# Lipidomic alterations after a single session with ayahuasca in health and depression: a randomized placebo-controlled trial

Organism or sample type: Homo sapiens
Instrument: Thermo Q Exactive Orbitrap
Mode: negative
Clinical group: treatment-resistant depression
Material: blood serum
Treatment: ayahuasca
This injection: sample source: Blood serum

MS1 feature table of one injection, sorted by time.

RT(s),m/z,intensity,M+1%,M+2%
401,216.9169,1.4e5,-,-
401,140.9718,1.3e5,-,-
401,391.3054,8.6e4,-,-
403,249.1496,1.0e5,-,-
404,141.0112,2.6e5,-,-
404,774.4339,2.3e5,38,-
404,465.3419,1.9e5,-,-
404,190.8945,1.5e5,-,-
404,714.4118,1.2e5,-,-
404,591.2793,1.1e5,-,-
404,391.3157,9.3e4,-,-
404,522.2387,8.2e4,-,-
404,100.9335,7.9e4,-,-
404,259.1554,7.6e4,-,-
404,387.2026,8.4e4,-,-
404,145.0870,8.4e4,-,-
405,407.2651,9.3e4,-,-
405,410.1629,8.1e4,-,-
405,412.9502,7.4e4,-,-
406,227.1289,7.9e4,-,-
407,336.9519,9.6e4,-,-
407,175.0974,8.9e4,-,-
407,299.1499,8.6e4,-,-
407,361.0119,7.9e4,-,-
408,216.9161,1.1e5,-,-
409,378.9849,8.7e4,-,-
409,111.0200,7.7e4,-,-
411,423.3843,1.1e5,-,-
412,146.9710,1.4e5,-,-
412,280.2362,7.4e4,-,-
412,369.3009,8.5e4,-,-
412,255.1238,8.2e4,-,-
412,147.9701,7.9e4,-,-
412,457.9981,7.6e4,-,-
413,465.3344,1.3e5,-,-
413,230.0280,7.7e4,-,-
413,259.1551,7.7e4,-,-
414,130.9921,1.6e5,-,-
415,845.6094,8.4e4,-,-
416,161.0455,9.1e4,-,-
